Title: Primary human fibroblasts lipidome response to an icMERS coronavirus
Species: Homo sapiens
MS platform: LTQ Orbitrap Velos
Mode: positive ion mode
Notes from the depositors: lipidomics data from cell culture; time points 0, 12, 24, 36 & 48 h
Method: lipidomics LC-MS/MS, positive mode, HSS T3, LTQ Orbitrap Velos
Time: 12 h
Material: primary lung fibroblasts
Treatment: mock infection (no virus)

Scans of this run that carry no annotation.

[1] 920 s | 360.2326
ions <- data.frame(mz = c(150.0611, 193.1672, 201.1676, 213.2379, 237.2053, 241.2096, 263.1461, 274.9459, 278.2138, 283.2944, 297.2051, 300.2238, 301.0806, 303.1200, 315.2507, 324.1973, 342.1769, 343.3949),
  intensity = c(18, 32, 19, 24, 23, 23, 20, 34, 26, 24, 30, 22, 37, 28, 100, 30, 85, 98))

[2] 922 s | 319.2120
ions <- data.frame(mz = c(149.1398, 151.0815, 163.0288, 165.1871, 179.0641, 197.1927, 207.1416, 209.0116, 235.1339, 243.2043, 245.1426, 259.1472, 261.2984, 263.0984, 263.9881, 273.3031, 301.2786, 302.2780),
  intensity = c(4, 3, 2, 2, 2, 38, 18, 2, 2, 2, 2, 2, 8, 100, 3, 4, 29, 5))

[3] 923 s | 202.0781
ions <- data.frame(mz = c(142.1591, 184.2065, 202.0779),
  intensity = c(9, 1, 100))

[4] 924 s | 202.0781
ions <- data.frame(mz = c(142.1230, 161.0828, 174.0210, 179.0647, 184.2393, 185.1364),
  intensity = c(63, 16, 19, 18, 100, 47))

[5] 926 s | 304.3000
ions <- data.frame(mz = c(91.0230, 121.0648, 123.1437, 135.0661, 165.1137, 176.0192, 181.1248, 182.1087, 212.2245, 236.1257, 246.8519, 261.0254, 262.1635, 263.2056, 269.1668, 276.3127, 286.2500, 287.1970),
  intensity = c(8, 40, 100, 6, 87, 8, 12, 6, 78, 7, 8, 6, 10, 7, 7, 9, 70, 59))

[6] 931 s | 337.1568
ions <- data.frame(mz = c(123.0465, 124.9800, 151.1351, 165.1181, 179.1224, 193.1401, 209.1486, 225.1415, 235.2769, 251.2217, 263.1326, 277.2100, 279.2278, 281.2322, 283.2108, 292.2216, 301.3022, 319.2670),
  intensity = c(7, 5, 5, 6, 12, 5, 7, 5, 13, 6, 13, 11, 11, 34, 5, 9, 23, 100))

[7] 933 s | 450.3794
ions <- data.frame(mz = c(145.0509, 217.1403, 289.1801, 360.6845, 361.3421, 405.4021, 431.0701, 432.0558, 433.3716),
  intensity = c(14, 5, 21, 2, 4, 1, 2, 6, 100))

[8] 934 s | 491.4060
ions <- data.frame(mz = c(123.0348, 261.1547, 349.0670, 350.1117, 386.2613, 392.1417, 410.3483, 417.2910, 429.2566, 431.3242, 433.4076, 435.3378, 447.1058, 450.9667, 456.4656, 459.5581, 473.4322, 483.0483),
  intensity = c(21, 9, 9, 8, 8, 12, 10, 14, 11, 31, 21, 10, 17, 7, 12, 9, 96, 100))

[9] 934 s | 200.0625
ions <- data.frame(mz = c(199.0546, 199.1781, 199.9974, 200.0143, 200.0231, 200.0623, 200.1009, 200.1261, 200.1344, 200.1613, 200.2016, 200.2373),
  intensity = c(3, 1, 1, 1, 1, 100, 1, 1, 1, 1, 7, 4))

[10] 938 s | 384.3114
ions <- data.frame(mz = c(227.1528, 262.2654, 278.3427, 313.2914, 321.4005, 324.3282, 325.0585, 339.2720, 342.0897, 352.3157, 366.3155, 367.4300),
  intensity = c(30, 2, 2, 1, 7, 3, 1, 100, 1, 1, 10, 7))

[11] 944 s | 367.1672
ions <- data.frame(mz = c(123.0878, 125.1451, 160.1307, 176.1340, 199.2444, 209.0273, 247.2253, 257.2599, 271.1782, 279.1559, 307.2818, 309.1315, 309.7655, 331.3820, 335.2420, 340.1152, 349.3438, 350.3617),
  intensity = c(4, 4, 5, 14, 4, 5, 7, 5, 5, 4, 15, 96, 4, 9, 15, 34, 100, 24))

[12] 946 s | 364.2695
ions <- data.frame(mz = c(125.9885, 195.2229, 243.1683, 251.2832, 263.1784, 278.8880, 286.2716, 292.3634, 304.8201, 316.1875, 319.2374, 326.4064, 327.3807, 332.3666, 335.9850, 346.3365, 347.2583, 355.9254),
  intensity = c(13, 9, 9, 6, 13, 13, 6, 8, 19, 25, 100, 61, 17, 7, 12, 69, 49, 14))

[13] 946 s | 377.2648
ions <- data.frame(mz = c(123.0802, 128.9537, 149.0577, 171.0722, 226.1283, 229.1023, 274.0919, 359.2979, 377.2634),
  intensity = c(5, 13, 2, 3, 3, 3, 2, 3, 100))

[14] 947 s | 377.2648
ions <- data.frame(mz = c(195.0500, 207.0754, 227.2292, 231.1927, 237.0676, 269.0461, 275.1615, 292.9726, 294.3118, 299.2182, 331.2681, 335.2246, 341.1159, 342.2121, 345.3587, 358.0511, 359.2894, 360.3433),
  intensity = c(7, 5, 5, 5, 12, 5, 7, 12, 8, 5, 7, 5, 5, 5, 8, 5, 100, 11))

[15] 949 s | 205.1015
ions <- data.frame(mz = c(109.0545, 135.0437, 145.1060, 146.9508, 149.1004, 159.1948, 161.1575, 164.0155, 164.9996, 170.1067, 187.1670, 197.0803, 201.1218),
  intensity = c(3, 100, 17, 37, 23, 7, 22, 28, 11, 6, 20, 4, 9))

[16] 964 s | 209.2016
ions <- data.frame(mz = c(81.0117, 95.0923, 111.0381, 123.0187, 135.0589, 137.1772, 139.1038, 147.0853, 149.0558, 151.1709, 152.8806, 163.0823, 168.0005, 173.1026, 181.0792, 182.1293, 191.1693, 192.1113),
  intensity = c(3, 3, 5, 3, 8, 7, 12, 13, 11, 6, 5, 9, 8, 4, 4, 7, 100, 5))

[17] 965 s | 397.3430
ions <- data.frame(mz = c(149.0338, 189.0694, 255.0929, 263.1216, 267.1709, 271.2138, 275.0620, 309.3173, 312.1376, 313.0194, 323.3965, 337.2864, 338.8975, 351.3086, 361.3615, 370.8061, 379.2623, 380.3937),
  intensity = c(12, 6, 6, 5, 6, 6, 7, 6, 5, 7, 8, 19, 8, 6, 14, 6, 100, 10))

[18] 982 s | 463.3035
ions <- data.frame(mz = c(128.9342, 197.1484, 228.2137, 240.1361, 313.7879, 370.9131, 376.3568, 378.0812, 383.4407, 386.8119, 403.2202, 404.1030, 405.3375, 418.7808, 427.0638, 445.3438, 446.1889, 455.0198),
  intensity = c(4, 5, 4, 4, 7, 3, 7, 6, 4, 5, 15, 8, 88, 10, 5, 36, 44, 100))

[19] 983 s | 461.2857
ions <- data.frame(mz = c(209.1732, 261.2453, 279.1215, 285.2202, 321.2679, 339.2553, 340.1861, 347.2068, 348.3171, 349.3221, 374.3417, 401.1833, 402.8800, 405.1553, 425.6728, 429.8065, 443.2710, 444.2802),
  intensity = c(15, 12, 15, 16, 24, 27, 22, 25, 32, 30, 14, 41, 22, 24, 20, 13, 100, 78))

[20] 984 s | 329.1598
ions <- data.frame(mz = c(98.9841, 117.0703, 127.9224, 128.9537, 129.0182, 141.1443, 156.0853, 172.8564, 174.9934, 187.1122, 197.0795, 209.0968, 226.8844, 241.1872, 268.2639, 269.1903, 271.2484, 288.2299),
  intensity = c(100, 15, 6, 13, 7, 6, 6, 7, 11, 55, 8, 15, 14, 6, 97, 12, 8, 6))

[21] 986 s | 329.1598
ions <- data.frame(mz = c(117.0057, 156.9997, 175.0916, 187.1386, 207.1392, 209.1125, 213.0150, 216.9944, 251.0921, 252.9827, 259.2663, 268.2840, 269.1725, 271.1260, 273.0774, 284.2346, 301.3267, 311.2841),
  intensity = c(3, 4, 3, 13, 4, 10, 29, 13, 16, 34, 9, 26, 46, 3, 100, 2, 4, 14))

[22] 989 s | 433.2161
ions <- data.frame(mz = c(98.9840, 105.0335, 115.0543, 128.9537, 193.1014, 208.9536, 210.9512, 253.2934, 280.9944, 313.1592, 324.1819, 359.9055, 418.2600),
  intensity = c(30, 17, 7, 4, 100, 5, 8, 2, 2, 2, 2, 2, 2))

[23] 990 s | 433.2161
ions <- data.frame(mz = c(104.9332, 169.1269, 193.0826, 209.0354, 309.2003, 313.3402, 319.3457, 320.9333, 322.9257, 325.1381, 373.2150, 376.3472, 389.2662, 397.4383, 415.2421, 416.2104, 424.7094, 425.4358),
  intensity = c(42, 6, 9, 6, 29, 11, 4, 19, 21, 3, 7, 3, 7, 3, 100, 9, 7, 5))

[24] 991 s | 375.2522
ions <- data.frame(mz = c(95.0251, 128.9539, 190.1108, 207.1370, 251.1156, 255.2312, 256.2353, 259.1441, 270.2459, 274.1678, 291.1944, 292.1748, 309.1136, 317.1732, 318.1816, 331.2339, 332.2320, 375.2515),
  intensity = c(1, 7, 2, 2, 1, 4, 4, 5, 3, 8, 100, 2, 1, 2, 7, 2, 2, 92))

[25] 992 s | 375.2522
ions <- data.frame(mz = c(255.2648, 256.3158, 259.1022, 270.1133, 274.2444, 287.1688, 291.1934, 292.3047, 301.2184, 302.2881, 317.2562, 318.2773, 330.3024, 331.2271, 332.3319, 333.3412, 357.3758, 358.3537),
  intensity = c(12, 5, 18, 4, 60, 4, 100, 13, 5, 4, 19, 30, 8, 9, 4, 4, 27, 4))

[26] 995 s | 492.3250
ions <- data.frame(mz = c(267.2899, 358.3126, 366.1165, 405.3426, 407.0613, 408.0770, 419.2621, 436.3961, 439.3087, 446.2376, 447.5147, 449.9454, 451.4346, 457.3659, 474.6758, 475.3717, 476.1559, 484.0251),
  intensity = c(3, 2, 3, 11, 2, 2, 3, 3, 2, 2, 10, 2, 2, 2, 20, 100, 2, 43))

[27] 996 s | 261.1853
ions <- data.frame(mz = c(135.0719, 139.0473, 148.9947, 163.1252, 175.1519, 177.1393, 179.1052, 187.0655, 191.1801, 203.1259, 205.1906, 206.0794, 216.2603, 217.1622, 218.1533, 219.0041, 243.1805, 244.1000),
  intensity = c(36, 15, 70, 53, 7, 100, 6, 7, 36, 9, 21, 16, 10, 12, 9, 16, 70, 6))

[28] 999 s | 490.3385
ions <- data.frame(mz = c(136.0117, 264.2156, 270.1218, 283.3120, 307.1214, 371.0831, 388.3563, 395.3310, 403.1122, 405.0109, 427.4030, 430.2056, 430.8501, 454.4189, 455.3014, 472.5428, 473.4004, 481.8020),
  intensity = c(34, 18, 12, 11, 10, 9, 10, 14, 12, 27, 8, 24, 14, 28, 20, 100, 56, 21))

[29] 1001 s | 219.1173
ions <- data.frame(mz = c(81.0658, 91.0004, 109.0896, 114.1120, 123.1106, 135.1705, 141.1876, 149.1467, 159.0577, 161.0793, 163.1498, 177.0743, 177.9890, 187.0244, 201.0840, 214.0968, 216.1136),
  intensity = c(8, 27, 30, 5, 12, 33, 13, 47, 48, 13, 57, 58, 6, 15, 100, 7, 6))

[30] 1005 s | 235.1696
ions <- data.frame(mz = c(97.0536, 107.0917, 109.0712, 118.0572, 123.0433, 128.9512, 135.0944, 151.1360, 161.1104, 165.0818, 167.1823, 175.1219, 177.0771, 179.0306, 180.1438, 189.2245, 192.9850, 217.1164),
  intensity = c(13, 5, 7, 53, 5, 6, 6, 19, 16, 37, 6, 7, 7, 24, 5, 11, 8, 100))

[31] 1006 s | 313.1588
ions <- data.frame(mz = c(91.0736, 105.0232, 149.0628, 159.1377, 207.1522, 213.1422, 217.0962, 225.1268, 235.0921, 253.1712, 257.2072, 270.1630, 271.2879, 277.1880, 281.2751, 284.3415, 285.3033, 295.1610),
  intensity = c(22, 2, 3, 1, 2, 1, 81, 2, 32, 4, 4, 2, 2, 1, 2, 4, 4, 100))

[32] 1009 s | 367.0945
ions <- data.frame(mz = c(160.1223, 163.1093, 164.9943, 195.9213, 203.0756, 237.2380, 303.3537, 307.2563, 309.0565, 310.2612, 311.2498, 321.1936, 325.3721, 331.3299, 332.3960, 340.1400, 349.2994, 350.3907),
  intensity = c(5, 4, 4, 3, 3, 3, 4, 4, 100, 4, 8, 7, 3, 5, 3, 30, 43, 6))

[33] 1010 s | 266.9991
ions <- data.frame(mz = c(121.0549, 123.0375, 149.0766, 151.1901, 165.1947, 169.0464, 191.1518, 193.2124, 209.1211, 211.0429, 221.2224, 223.9060, 225.1761, 231.2287, 235.2864, 237.1474, 248.3116, 249.2249),
  intensity = c(8, 9, 9, 20, 10, 20, 12, 14, 14, 30, 10, 8, 11, 32, 7, 10, 16, 100))

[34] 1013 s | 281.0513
ions <- data.frame(mz = c(95.0753, 109.1139, 111.0901, 123.0792, 141.0877, 151.0480, 155.1021, 179.2126, 193.1983, 207.2034, 211.2633, 221.1351, 225.2347, 239.2102, 245.2669, 246.2670, 263.2382, 264.3065),
  intensity = c(4, 4, 5, 5, 3, 4, 3, 2, 3, 2, 2, 5, 5, 5, 23, 2, 100, 3))

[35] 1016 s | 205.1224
ions <- data.frame(mz = c(80.9436, 135.0415, 146.9287, 149.0423, 152.0442, 161.1371, 163.0901, 164.0911, 164.8517, 169.1462, 177.1427, 187.1494, 195.0295, 201.0371),
  intensity = c(3, 100, 9, 20, 5, 4, 19, 21, 5, 4, 30, 14, 3, 4))

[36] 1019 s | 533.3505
ions <- data.frame(mz = c(389.4361, 413.3778, 435.3693, 436.4796, 439.6543, 445.2472, 450.9406, 473.3960, 474.2274, 475.2080, 477.4919, 488.5466, 489.5664, 491.4371, 497.5019, 515.3864, 516.4990, 525.2391),
  intensity = c(25, 30, 38, 19, 21, 21, 25, 41, 20, 32, 70, 60, 39, 21, 41, 100, 68, 46))

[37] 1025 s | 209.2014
ions <- data.frame(mz = c(99.0031, 100.1193, 123.0123, 135.0930, 136.9715, 139.0706, 149.1641, 152.0295, 153.1679, 163.1057, 165.0399, 167.1586, 167.9894, 173.0931, 182.1904, 191.0949, 192.1628, 193.1922),
  intensity = c(4, 18, 5, 6, 6, 4, 15, 9, 8, 19, 6, 9, 17, 7, 14, 100, 10, 7))

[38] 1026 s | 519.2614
ions <- data.frame(mz = c(261.2467, 285.1753, 365.3318, 391.1935, 404.0116, 431.3918, 433.3573, 435.2027, 459.5065, 461.1765, 463.4371, 473.5747, 474.6577, 481.3953, 501.3056, 502.2145, 503.1642, 510.4368),
  intensity = c(13, 15, 17, 17, 16, 14, 47, 29, 33, 46, 15, 18, 28, 12, 100, 18, 14, 16))

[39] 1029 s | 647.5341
ions <- data.frame(mz = c(140.1177, 460.5325, 461.5615, 508.4396, 526.6108, 534.4683, 535.5834, 536.6240, 546.9160, 562.3390, 563.3604, 585.1325, 587.6300, 600.7250, 601.5886, 611.4697, 629.4828, 630.4937),
  intensity = c(5, 6, 7, 64, 17, 6, 100, 16, 5, 5, 6, 4, 7, 36, 7, 4, 27, 9))

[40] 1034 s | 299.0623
ions <- data.frame(mz = c(115.9294, 161.0967, 271.2831, 287.7522),
  intensity = c(46, 55, 100, 48))

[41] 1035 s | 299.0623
ions <- data.frame(mz = c(95.1233, 109.0395, 199.0594, 214.2178, 215.1990, 225.2086, 231.1540, 239.2546, 240.2862, 243.2502, 253.1864, 257.3063, 263.3227, 264.3118, 267.3044, 281.2679, 282.3088, 283.0426),
  intensity = c(11, 5, 5, 6, 5, 7, 6, 13, 6, 15, 12, 23, 42, 7, 7, 78, 44, 100))

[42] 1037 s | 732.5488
ions <- data.frame(mz = c(116.0618, 117.0905, 133.0859, 134.9090, 166.1750, 177.1123, 184.0735, 203.9888, 221.8597, 272.1265, 288.0078, 295.2529, 330.9794, 344.0606, 383.0047, 394.4302, 453.3634, 668.5838),
  intensity = c(3, 8, 44, 3, 3, 11, 100, 3, 3, 3, 3, 3, 3, 3, 3, 3, 3, 4))

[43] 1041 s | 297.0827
ions <- data.frame(mz = c(109.0437, 119.0343, 123.1506, 141.0866, 151.1305, 163.1747, 165.1230, 179.1308, 181.1461, 193.1422, 195.1644, 205.1233, 211.2620, 219.1079, 233.2337, 261.2544, 279.2227, 280.9911),
  intensity = c(5, 4, 7, 7, 16, 4, 4, 12, 6, 11, 5, 8, 4, 64, 4, 27, 100, 40))

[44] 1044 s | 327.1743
ions <- data.frame(mz = c(105.0521, 140.1734, 169.0816, 175.0463, 205.1244, 207.0524, 208.9626, 214.2375, 223.0537, 225.1220, 231.1161, 249.0971, 251.0212, 253.1350, 281.1877, 283.0732, 309.1930, 309.8710),
  intensity = c(3, 3, 33, 9, 8, 100, 4, 7, 4, 11, 4, 5, 58, 4, 5, 3, 17, 3))

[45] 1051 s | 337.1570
ions <- data.frame(mz = c(97.1084, 141.0260, 153.0028, 176.9927, 179.2236, 183.1855, 217.1467, 225.0171, 237.2772, 253.1535, 259.3033, 263.3161, 277.2571, 287.1828, 295.2696, 301.2126, 319.2520, 320.1286),
  intensity = c(4, 4, 4, 3, 6, 6, 6, 3, 10, 6, 3, 8, 22, 3, 16, 17, 100, 3))

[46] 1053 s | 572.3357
ions <- data.frame(mz = c(124.8914, 183.9563, 184.8767, 283.2459, 466.6993, 487.1992, 511.3735, 512.1401, 513.4037, 514.3843, 515.3286, 529.2228, 537.4698, 553.4269, 554.4756, 555.5497, 563.7916, 566.1329),
  intensity = c(2, 100, 1, 1, 1, 3, 4, 1, 2, 2, 2, 2, 1, 2, 17, 21, 2, 2))

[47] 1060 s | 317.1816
ions <- data.frame(mz = c(106.0084, 117.0025, 118.0338, 118.9757, 120.9842, 148.9931, 193.0543, 194.0688, 195.0902, 197.1472, 256.2580, 257.2334, 261.2825, 271.3091, 275.0401, 289.2048, 299.1823, 300.1322),
  intensity = c(6, 83, 100, 38, 3, 4, 9, 15, 16, 5, 3, 4, 7, 6, 5, 7, 37, 5))

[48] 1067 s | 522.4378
ions <- data.frame(mz = c(145.0215, 184.0315, 217.2270, 289.1781, 361.3547, 433.3808, 462.4606, 503.3907, 504.6656, 505.4653, 513.7991),
  intensity = c(15, 2, 3, 25, 6, 11, 2, 3, 16, 100, 1))

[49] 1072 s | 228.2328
ions <- data.frame(mz = c(86.0416, 87.0778, 97.1346, 128.1479, 166.0998, 168.1991, 169.9356, 171.0143, 182.1829, 184.0569, 186.0979, 195.1041, 199.1096, 210.2084, 211.2498),
  intensity = c(5, 6, 6, 4, 21, 69, 27, 8, 10, 7, 6, 13, 10, 100, 84))

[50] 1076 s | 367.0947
ions <- data.frame(mz = c(160.1373, 183.1435, 208.1402, 209.2172, 233.1088, 235.0818, 243.2439, 245.2059, 255.2634, 265.0941, 307.3139, 308.3781, 309.0610, 311.2557, 322.3384, 331.4090, 340.0970, 349.3291),
  intensity = c(7, 4, 5, 10, 22, 5, 3, 10, 9, 3, 16, 10, 100, 11, 4, 8, 39, 67))

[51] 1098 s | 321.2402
ions <- data.frame(mz = c(99.1219, 109.1270, 123.0187, 147.1363, 149.0947, 157.1724, 163.1685, 165.0034, 171.1819, 180.9116, 236.0988, 239.2843, 245.3032, 261.3059, 263.0501, 289.2570, 303.3510, 304.2917),
  intensity = c(9, 11, 14, 9, 25, 6, 6, 10, 7, 10, 7, 5, 12, 13, 19, 7, 100, 17))

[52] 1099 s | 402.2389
ions <- data.frame(mz = c(281.2221, 283.2629, 301.1225, 317.0315, 318.2757, 339.4070, 341.7272, 344.3219, 345.3203, 346.2411, 357.4133, 366.4324, 374.4210, 384.2881, 385.1827, 386.2232, 392.7793, 393.9978),
  intensity = c(11, 100, 19, 17, 86, 22, 19, 13, 13, 15, 30, 20, 12, 94, 56, 14, 13, 14))

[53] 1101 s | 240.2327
ions <- data.frame(mz = c(129.1725, 133.0394, 138.1117, 140.1068, 147.9491, 151.1773, 152.1207, 154.1299, 156.1879, 164.0506, 166.9314, 181.1440, 181.8884, 194.2082, 195.1320, 199.0062, 222.2336, 223.1120),
  intensity = c(5, 6, 10, 9, 6, 6, 5, 8, 10, 30, 13, 100, 20, 10, 46, 24, 52, 46))

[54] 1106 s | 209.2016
ions <- data.frame(mz = c(95.0686, 97.0073, 103.1165, 109.1268, 121.1119, 123.1027, 125.0646, 133.0874, 134.9874, 136.9884, 139.0505, 149.0738, 163.0909, 168.1156, 177.1533, 185.8833, 191.0966, 193.1079),
  intensity = c(6, 5, 7, 4, 6, 3, 3, 4, 18, 3, 9, 8, 9, 18, 2, 3, 100, 8))

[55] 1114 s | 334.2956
ions <- data.frame(mz = c(85.1197, 113.0172, 121.1618, 130.9678, 151.9213, 161.0593, 165.1707, 204.1691, 210.1793, 211.1180, 250.0804, 271.2438, 274.2411, 285.0090, 293.3213, 306.3777, 316.2852, 317.3365),
  intensity = c(8, 32, 5, 100, 6, 7, 6, 5, 9, 8, 14, 5, 6, 7, 7, 11, 41, 9))

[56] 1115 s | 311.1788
ions <- data.frame(mz = c(105.0796, 109.1421, 123.1146, 135.0236, 137.1028, 143.0250, 151.0733, 165.1139, 167.1268, 169.1383, 179.1845, 181.0781, 205.0955, 219.2358, 233.0834, 251.2328, 275.3202, 293.2321),
  intensity = c(14, 11, 13, 31, 12, 7, 39, 16, 17, 8, 8, 17, 25, 13, 100, 7, 41, 49))

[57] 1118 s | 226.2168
ions <- data.frame(mz = c(86.0793, 96.0984, 100.0330, 112.0822, 138.8977, 141.0157, 152.0882, 164.1817, 166.1663, 167.2065, 180.1968, 181.0969, 182.0142, 185.9295, 198.1888, 208.1561, 209.1636, 212.1849),
  intensity = c(16, 6, 7, 3, 4, 8, 10, 4, 44, 16, 4, 5, 3, 3, 5, 100, 30, 5))

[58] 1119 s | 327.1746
ions <- data.frame(mz = c(104.9368, 117.0625, 133.0145, 143.0512, 175.0396, 183.0384, 209.1880, 221.1747, 223.1562, 233.1460, 249.1085, 250.9863, 267.0953, 268.2266, 271.2067, 291.2182, 309.2745, 310.2773),
  intensity = c(21, 8, 8, 9, 7, 12, 23, 30, 14, 8, 26, 100, 14, 7, 10, 7, 72, 10))

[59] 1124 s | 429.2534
ions <- data.frame(mz = c(98.9840, 105.0339, 108.8838, 128.9538, 149.0449, 208.9532, 228.0791, 318.9218, 341.0175, 359.0284, 366.9014, 370.9634, 371.1635, 371.9560, 373.1565, 388.0314, 405.9077, 417.5134),
  intensity = c(100, 14, 9, 12, 18, 62, 10, 13, 77, 81, 12, 26, 13, 23, 37, 11, 9, 9))

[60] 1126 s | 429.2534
ions <- data.frame(mz = c(233.0067, 271.1527, 310.3162, 318.9655, 333.2001, 341.1297, 342.0629, 344.1176, 358.9825, 366.2426, 371.1525, 372.6625, 373.2881, 384.3694, 401.2938, 402.0148, 411.2572, 412.2232),
  intensity = c(15, 14, 27, 53, 11, 100, 27, 22, 11, 17, 28, 14, 60, 17, 23, 11, 58, 20))

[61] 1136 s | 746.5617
ions <- data.frame(mz = c(133.0860, 177.1131, 184.0735, 216.0189, 378.2776, 462.8840, 515.1187, 688.2474),
  intensity = c(75, 16, 100, 4, 4, 5, 4, 5))

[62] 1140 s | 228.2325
ions <- data.frame(mz = c(83.9654, 88.0145, 99.0117, 110.9693, 112.1027, 143.1201, 144.1036, 155.0643, 164.1351, 168.2072, 169.0199, 173.0186, 174.1638, 175.0195, 193.1693, 210.2639, 211.1645, 212.0158),
  intensity = c(11, 7, 7, 15, 14, 23, 19, 16, 9, 50, 18, 34, 52, 24, 99, 100, 41, 8))

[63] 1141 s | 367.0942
ions <- data.frame(mz = c(160.0364, 181.1910, 195.1358, 221.1855, 237.1790, 241.1123, 245.2504, 279.3348, 285.1798, 307.1914, 309.0208, 323.3119, 324.2180, 335.4034, 340.1657, 348.4129, 349.3285, 350.3202),
  intensity = c(6, 5, 3, 3, 2, 31, 6, 4, 4, 12, 100, 4, 5, 3, 30, 2, 55, 9))

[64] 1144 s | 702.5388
ions <- data.frame(mz = c(133.0859, 138.9867, 177.1119, 184.0744, 255.9562, 369.7040, 376.8680, 414.2831, 417.4848, 479.5017, 565.0711, 648.3143, 691.5008),
  intensity = c(100, 6, 15, 8, 6, 5, 7, 6, 7, 6, 7, 7, 7))

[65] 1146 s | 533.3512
ions <- data.frame(mz = c(202.2112, 281.2594, 337.3476, 409.3897, 421.4931, 431.3553, 445.4698, 448.6957, 473.2475, 475.1497, 477.4406, 480.8521, 486.2688, 488.8912, 501.8536, 515.3691, 516.4036, 525.0698),
  intensity = c(15, 16, 12, 12, 20, 18, 26, 37, 26, 44, 19, 14, 15, 28, 20, 100, 45, 77))

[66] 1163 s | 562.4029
ions <- data.frame(mz = c(345.9746, 362.2085, 433.3777, 461.0124, 474.4963, 475.3811, 477.4298, 483.4968, 489.2282, 502.5770, 503.3660, 505.3473, 509.4701, 518.5079, 543.5555, 544.4682, 545.5302, 553.8876),
  intensity = c(17, 24, 22, 56, 19, 17, 17, 22, 17, 46, 26, 20, 26, 48, 22, 42, 100, 27))

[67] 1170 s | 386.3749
ions <- data.frame(mz = c(169.0428, 189.0385, 247.1813, 255.0739, 269.1389, 274.0831, 283.1959, 295.8137, 302.1685, 310.1098, 322.8581, 341.1831, 342.9935, 344.9537, 350.3698, 351.3395, 368.3464, 369.2197),
  intensity = c(14, 12, 19, 23, 15, 29, 24, 11, 23, 16, 39, 96, 11, 41, 29, 36, 100, 95))

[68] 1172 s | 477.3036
ions <- data.frame(mz = c(271.1788, 343.3417, 351.4144, 363.3418, 364.2599, 365.2843, 403.2548, 419.2783, 420.3099, 421.2487, 431.3467, 432.3098, 433.3423, 434.2690, 441.4937, 459.3903, 460.3105, 469.1819),
  intensity = c(7, 5, 4, 5, 7, 14, 4, 22, 41, 100, 5, 9, 8, 10, 8, 31, 43, 19))

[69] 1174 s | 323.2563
ions <- data.frame(mz = c(97.0018, 109.1168, 123.0376, 151.0903, 165.0193, 177.1394, 193.1305, 235.2074, 259.3147, 263.1875, 265.2287, 267.1929, 268.1873, 277.3115, 287.1978, 305.3393, 306.2563, 307.2272),
  intensity = c(9, 5, 11, 7, 6, 9, 7, 7, 6, 16, 6, 10, 81, 8, 31, 100, 6, 7))

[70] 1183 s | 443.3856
ions <- data.frame(mz = c(255.2159, 284.1430, 313.0521, 323.2122, 329.2890, 340.2761, 344.0107, 380.3517, 383.3621, 385.1295, 387.1220, 397.4196, 398.3034, 399.0953, 415.3940, 425.3936, 426.4442, 434.8544),
  intensity = c(23, 11, 15, 32, 12, 17, 13, 10, 13, 42, 12, 29, 11, 10, 23, 100, 14, 33))

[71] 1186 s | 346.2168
ions <- data.frame(mz = c(117.1198, 129.1395, 181.1190, 193.0397, 205.1312, 207.1026, 214.2272, 224.1456, 232.9991, 261.1012, 272.2943, 286.0950, 290.2807, 303.1664, 311.2180, 314.2978, 323.1767, 329.3257),
  intensity = c(8, 4, 5, 4, 4, 100, 5, 3, 17, 4, 4, 7, 4, 7, 87, 5, 4, 12))

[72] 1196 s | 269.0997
ions <- data.frame(mz = c(109.0757, 111.1431, 123.1433, 137.1643, 167.1808, 191.2399, 193.1954, 209.0272, 211.1710, 213.1437, 223.2399, 225.2466, 227.1475, 233.2408, 237.2692, 241.2645, 251.2353, 252.2378),
  intensity = c(10, 7, 7, 3, 9, 4, 6, 5, 5, 3, 5, 4, 7, 60, 12, 4, 100, 8))

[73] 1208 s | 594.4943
ions <- data.frame(mz = c(145.0457, 184.0011, 217.1980, 289.2062, 361.3203, 382.3314, 433.3723, 453.2489, 476.7095, 487.1470, 488.1641, 505.2154, 534.3535, 535.2745, 536.1856, 551.1573, 575.7599, 577.3567),
  intensity = c(9, 60, 7, 23, 12, 2, 12, 2, 4, 4, 2, 10, 7, 12, 2, 2, 3, 100))

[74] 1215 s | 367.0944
ions <- data.frame(mz = c(109.1373, 123.0725, 125.1195, 149.0434, 151.0802, 181.2349, 219.1991, 245.2245, 285.3430, 307.1476, 309.0308, 321.2029, 325.3035, 331.3684, 335.1598, 340.1246, 349.2833, 350.2688),
  intensity = c(7, 5, 5, 5, 5, 4, 6, 13, 4, 6, 77, 8, 4, 10, 5, 21, 100, 4))
